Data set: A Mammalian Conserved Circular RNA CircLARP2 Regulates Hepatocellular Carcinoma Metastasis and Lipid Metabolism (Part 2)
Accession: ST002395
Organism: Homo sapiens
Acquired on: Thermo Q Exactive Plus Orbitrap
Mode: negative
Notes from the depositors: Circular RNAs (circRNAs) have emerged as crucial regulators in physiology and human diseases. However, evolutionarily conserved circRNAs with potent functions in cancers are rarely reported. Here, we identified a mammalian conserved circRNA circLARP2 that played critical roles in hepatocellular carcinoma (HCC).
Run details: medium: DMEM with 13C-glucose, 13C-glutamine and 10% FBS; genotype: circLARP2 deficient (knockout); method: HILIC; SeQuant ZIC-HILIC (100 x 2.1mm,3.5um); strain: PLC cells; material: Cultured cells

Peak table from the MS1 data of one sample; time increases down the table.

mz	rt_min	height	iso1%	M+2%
269.212	5.02	1.9e5	-	-
636.253	5.03	1.0e6	34	18
600.204	5.03	8.0e5	-	-
526.294	5.03	5.0e5	37	23
654.211	5.03	2.7e5	39	22
707.251	5.03	2.3e5	37	19
571.276	5.03	1.0e6	42	19
704.241	5.03	5.4e5	33	17
639.263	5.03	4.3e5	35	13
603.213	5.03	3.6e5	37	23
772.229	5.03	3.3e5	34	-
529.304	5.03	3.0e5	39	29
558.237	5.03	2.6e5	44	41
602.207	5.03	2.1e5	-	-
303.233	5.03	1.7e5	-	-
840.216	5.03	1.6e5	47	-
626.224	5.03	1.5e5	46	-
555.341	5.04	8.2e5	37	13
552.331	5.04	6.1e5	-	-
408.252	5.04	3.1e5	25	-
601.206	5.04	3.0e5	-	-
635.328	5.04	3.1e5	31	-
632.318	5.04	2.5e5	-	-
249.149	5.05	6.8e5	17	-
243.196	5.05	2.9e5	-	-
553.334	5.05	2.3e5	39	-
498.320	5.05	2.2e5	-	-
321.243	5.05	1.6e5	-	-
387.156	5.06	2.3e5	-	-
529.325	5.06	9.3e5	35	16
537.352	5.06	4.8e5	35	-
535.345	5.06	3.8e5	54	-
541.325	5.06	1.9e5	-	-
526.315	5.07	6.5e5	30	18
297.243	5.07	4.2e5	19	-
539.359	5.07	3.1e5	32	-
534.342	5.07	2.8e5	-	-
532.335	5.07	2.0e5	-	-
533.338	5.07	1.9e5	-	-
597.313	5.07	1.7e5	-	-
333.220	5.07	1.7e5	-	-
128.950	5.09	3.9e5	-	-
118.927	5.09	3.7e5	-	-
668.842	5.10	2.9e5	-	-
170.944	5.10	2.6e5	-	-
383.328	5.10	2.2e5	-	-
158.978	5.10	2.3e5	-	-
309.174	5.11	9.2e5	17	-
544.266	5.11	4.8e5	30	-
547.276	5.11	2.6e5	35	-
576.203	5.11	2.0e5	-	-
612.253	5.11	1.6e5	31	-
464.278	5.12	3.9e5	-	-
467.288	5.12	2.6e5	-	-
367.246	5.12	2.0e5	-	-
118.927	5.13	3.4e5	-	-
590.346	5.13	3.3e5	32	-
593.356	5.13	3.2e5	38	-
410.860	5.13	3.0e5	-	-
240.929	5.13	2.8e5	-	-
266.919	5.14	5.9e5	-	-
600.854	5.14	4.0e5	14	-
618.812	5.14	1.5e5	-	-
340.940	5.15	3.0e5	-	-
376.903	5.15	1.5e5	-	-
226.962	5.15	8.5e5	-	-
442.894	5.15	4.4e5	-	-
362.938	5.15	3.8e5	-	-
674.843	5.15	1.7e5	-	-
526.294	5.16	6.1e5	31	13
529.304	5.16	2.6e5	29	-
578.871	5.16	2.6e5	-	-
334.906	5.16	9.4e5	-	-
297.243	5.17	3.2e5	-	-
308.916	5.17	2.8e5	-	-
534.861	5.17	2.1e5	-	-
520.910	5.17	1.0e6	12	-
118.927	5.17	3.7e5	-	-
510.883	5.17	3.4e5	-	-
148.939	5.17	2.8e5	-	-
282.883	5.17	2.5e5	-	-
294.950	5.17	2.2e5	-	-
590.825	5.17	1.6e5	-	-
614.346	5.17	1.5e5	40	-
498.913	5.17	1.9e5	-	-
310.914	5.17	1.8e5	-	-
509.336	5.18	6.2e5	28	-
538.869	5.18	4.4e5	21	-
606.856	5.19	2.7e5	-	-
249.964	5.19	2.4e5	-	-
199.931	5.19	2.3e5	-	-
646.858	5.19	1.6e5	-	-
401.172	5.19	4.6e5	26	-
158.978	5.20	2.1e5	-	-
552.331	5.20	8.4e5	29	18
502.294	5.20	6.4e5	34	12
623.328	5.20	2.0e5	-	-
602.849	5.20	1.6e5	-	-
505.304	5.21	2.9e5	-	-
299.259	5.21	1.0e6	23	8
